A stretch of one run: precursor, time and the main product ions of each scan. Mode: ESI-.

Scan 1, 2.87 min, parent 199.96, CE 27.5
71.95; 2 / 181.18; 2 / 181.98; 31 / 182.93; 100

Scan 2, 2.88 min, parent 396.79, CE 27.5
181.06; 2 / 198.08; 100

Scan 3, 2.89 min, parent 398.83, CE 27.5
180.98; 2 / 181.99; 1 / 197.93; 100 / 198.96; 85 / 199.96; 11

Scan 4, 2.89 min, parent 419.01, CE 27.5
181.02; 16 / 198.01; 100 / 199.02; 5 / 285.12; 3 / 299.15; 1 / 359.21; 1 / 376.06; 4 / 377.23; 4 / 401.16; 10 / 402.33; 1

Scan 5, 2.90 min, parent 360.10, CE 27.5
198.06; 21 / 240.05; 2 / 270.00; 100 / 282.12; 2 / 300.06; 5 / 312.07; 50 / 342.01; 5

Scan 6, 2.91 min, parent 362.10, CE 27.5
160.95; 1 / 198.04; 6 / 199.00; 7 / 199.96; 23 / 242.17; 3 / 269.99; 14 / 271.08; 46 / 272.08; 100 / 284.06; 2 / 301.05; 3 / 302.09; 6 / 312.22; 5 / 313.12; 33 / 314.00; 51 / 326.10; 1 / 342.40; 1 / 343.05; 2 / 344.09; 4

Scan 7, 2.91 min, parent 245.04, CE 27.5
201.16; 100

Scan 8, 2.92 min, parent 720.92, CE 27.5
240.07; 1 / 270.09; 23 / 282.06; 1 / 294.00; 2 / 300.20; 1 / 312.03; 10 / 342.02; 2 / 360.03; 100

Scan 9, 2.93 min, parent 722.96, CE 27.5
240.10; 2 / 269.94; 23 / 271.08; 6 / 294.06; 2 / 300.11; 1 / 312.12; 9 / 313.12; 3 / 360.08; 100 / 361.00; 41 / 362.09; 2

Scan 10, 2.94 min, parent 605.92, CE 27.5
180.98; 1 / 198.03; 10 / 269.93; 18 / 300.13; 1 / 312.12; 7 / 360.00; 100 / 574.86; 1

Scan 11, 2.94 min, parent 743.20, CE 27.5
270.00; 8 / 292.10; 5 / 312.04; 3 / 321.85; 1 / 351.81; 3 / 360.09; 9 / 360.99; 1 / 380.23; 1 / 381.30; 2 / 419.04; 3 / 491.15; 9 / 563.11; 13 / 564.09; 1 / 581.05; 57 / 582.08; 9 / 623.22; 2 / 634.95; 1 / 653.01; 100 / 654.07; 8 / 665.00; 1 / 683.03; 1 / 695.13; 1 / 725.18; 1

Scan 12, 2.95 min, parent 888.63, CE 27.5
728.12; 2 / 737.07; 56 / 737.93; 10 / 745.87; 4 / 746.64; 4 / 768.04; 1 / 777.14; 19 / 777.87; 3 / 786.08; 57 / 786.93; 11 / 787.62; 1 / 795.04; 3 / 802.50; 1 / 835.37; 1 / 870.63; 100 / 871.49; 32 / 879.39; 6

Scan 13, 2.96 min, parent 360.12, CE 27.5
198.02; 22 / 240.13; 1 / 270.03; 100 / 282.10; 2 / 300.03; 5 / 312.01; 38 / 324.02; 7 / 342.00; 6

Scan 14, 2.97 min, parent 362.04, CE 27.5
161.00; 1 / 198.04; 6 / 199.04; 7 / 200.01; 25 / 270.12; 19 / 271.11; 53 / 272.12; 100 / 284.08; 3 / 301.01; 3 / 302.08; 5 / 312.17; 3 / 313.10; 26 / 314.04; 42 / 324.99; 4 / 326.00; 6 / 342.97; 6 / 343.96; 6

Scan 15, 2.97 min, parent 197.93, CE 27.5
72.05; 2 / 153.11; 3 / 154.06; 3 / 165.01; 7 / 169.11; 1 / 180.88; 100 / 181.96; 3 / 198.08; 1

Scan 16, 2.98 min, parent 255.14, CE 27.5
211.34; 6 / 212.07; 27 / 213.13; 4 / 240.06; 100 / 241.05; 14 / 255.02; 11

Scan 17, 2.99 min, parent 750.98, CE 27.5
212.13; 1 / 255.08; 36 / 375.20; 100 / 631.01; 2

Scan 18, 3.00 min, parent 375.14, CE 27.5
241.05; 2 / 255.12; 100 / 256.09; 1

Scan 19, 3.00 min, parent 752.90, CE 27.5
241.08; 2 / 255.08; 37 / 256.06; 10 / 375.15; 100 / 376.21; 47 / 630.98; 1 / 737.96; 1

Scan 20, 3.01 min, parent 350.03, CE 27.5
306.09; 100 / 332.14; 3

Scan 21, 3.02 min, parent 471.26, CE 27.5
233.11; 6 / 265.11; 2 / 277.13; 3 / 309.11; 100 / 310.01; 5 / 333.17; 2 / 340.08; 1 / 351.07; 2 / 372.08; 2 / 410.27; 1 / 453.07; 2 / 454.15; 1

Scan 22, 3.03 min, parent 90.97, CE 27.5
59.02; 6 / 70.99; 8 / 88.96; 4 / 90.92; 100

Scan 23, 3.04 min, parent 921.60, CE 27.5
596.35; 2 / 742.43; 1 / 747.77; 1 / 764.34; 2 / 767.47; 1 / 769.65; 4 / 770.47; 1 / 774.35; 1 / 787.31; 5 / 788.05; 9 / 809.57; 100 / 810.67; 21 / 824.25; 2 / 825.32; 1 / 826.73; 1 / 838.51; 1 / 849.71; 1 / 858.35; 1 / 863.28; 2 / 866.77; 1 / 872.97; 1 / 875.12; 3 / 876.29; 2 / 889.76; 41 / 890.40; 87 / 891.37; 5 / 897.08; 23 / 897.95; 10 / 899.14; 18 / 900.12; 7 / 902.21; 3 / 903.44; 29 / 904.60; 25 / 905.50; 4 / 906.61; 3 / 911.93; 40

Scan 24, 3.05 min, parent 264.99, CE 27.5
152.00; 4 / 193.97; 100 / 195.03; 10 / 205.95; 12 / 207.07; 2 / 223.03; 4 / 237.04; 3

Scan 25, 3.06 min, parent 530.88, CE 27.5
265.23; 100

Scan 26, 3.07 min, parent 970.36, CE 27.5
349.22; 5 / 673.11; 1 / 674.22; 2 / 736.99; 14 / 737.67; 16 / 745.77; 4 / 746.47; 3 / 768.03; 1 / 777.16; 10 / 778.00; 2 / 786.10; 33 / 786.93; 7 / 794.78; 1 / 802.47; 1 / 916.82; 1 / 917.63; 1 / 925.59; 1 / 943.25; 1 / 944.11; 1 / 952.24; 100 / 953.00; 31 / 953.60; 8 / 954.70; 1 / 961.18; 5

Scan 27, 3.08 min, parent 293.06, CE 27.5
249.02; 100 / 250.12; 12

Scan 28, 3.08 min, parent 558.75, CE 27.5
249.11; 5 / 265.31; 1 / 293.12; 100 / 428.64; 3 / 514.07; 2 / 515.08; 1 / 527.54; 1 / 534.83; 3 / 539.07; 2 / 540.09; 5 / 541.33; 4 / 548.79; 1

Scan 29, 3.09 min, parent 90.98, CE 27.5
59.02; 6 / 70.95; 11 / 88.95; 3 / 90.97; 100

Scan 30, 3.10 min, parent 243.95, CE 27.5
226.17; 9 / 227.02; 100

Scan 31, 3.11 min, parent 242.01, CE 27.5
224.98; 100

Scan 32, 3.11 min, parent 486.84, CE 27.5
224.97; 6 / 226.08; 1 / 227.01; 4 / 241.94; 100 / 243.05; 33 / 243.92; 65

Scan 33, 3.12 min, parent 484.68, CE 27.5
225.04; 6 / 241.97; 100

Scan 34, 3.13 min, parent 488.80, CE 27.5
224.96; 1 / 226.02; 1 / 227.00; 6 / 227.99; 1 / 241.96; 32 / 243.05; 40 / 243.96; 100 / 244.98; 32 / 265.10; 2

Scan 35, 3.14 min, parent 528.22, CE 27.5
244.01; 2 / 275.23; 1 / 300.23; 4 / 301.18; 2 / 302.14; 1 / 334.15; 31 / 335.10; 5 / 348.28; 1 / 358.23; 2 / 366.16; 100 / 367.22; 14 / 390.18; 4 / 453.16; 2 / 493.20; 1 / 496.23; 2 / 508.93; 5 / 510.16; 4 / 511.05; 2

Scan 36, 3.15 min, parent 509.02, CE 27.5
225.00; 18 / 226.11; 4 / 227.02; 18 / 228.02; 2 / 242.02; 100 / 242.91; 13 / 244.05; 92 / 245.17; 6 / 263.06; 3 / 265.11; 10 / 266.12; 1 / 339.99; 2 / 464.30; 1 / 465.24; 1 / 490.18; 1 / 490.94; 1 / 493.14; 1

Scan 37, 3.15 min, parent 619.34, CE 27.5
183.19; 4 / 191.12; 1 / 208.18; 20 / 209.05; 5 / 210.56; 2 / 211.23; 15 / 226.13; 30 / 227.26; 2 / 264.21; 4 / 280.35; 1 / 308.12; 2 / 310.28; 2 / 352.23; 1 / 356.05; 3 / 362.02; 1 / 363.21; 2 / 365.36; 4 / 366.42; 2 / 376.17; 1 / 388.20; 2 / 409.28; 15 / 410.35; 2 / 422.17; 1 / 455.51; 2 / 456.21; 3 / 504.27; 1 / 536.16; 2 / 550.37; 1 / 572.24; 2 / 574.40; 5 / 575.45; 100 / 576.43; 30 / 586.25; 3 / 600.36; 6 / 601.25; 5 / 602.34; 2

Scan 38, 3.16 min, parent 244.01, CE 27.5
72.08; 2 / 199.20; 2 / 200.13; 4 / 225.25; 3 / 226.15; 17 / 226.95; 100 / 228.04; 8

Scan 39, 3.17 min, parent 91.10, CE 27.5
58.97; 7 / 70.98; 5 / 89.05; 4 / 90.87; 100

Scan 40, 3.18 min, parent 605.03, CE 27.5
397.21; 2 / 412.13; 12 / 414.12; 100 / 415.02; 1 / 519.97; 1 / 587.10; 3 / 588.14; 5

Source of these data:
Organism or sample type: Rattus norvegicus
Instrument: Thermo Q Exactive Orbitrap
Study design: Study of cerebral metabolite pools in rat brain after acute cocaine injection and after withdrawal following repeated cocaine, compared with controls.
Sample: method: negative mode, reversed phase C18-PFP; material: brain tissue; chromatography: Reversed phase; ACE Excel 2 C18-PFP (100 x 2.1mm, 2um)
Project: Cocaine administration and withdrawal
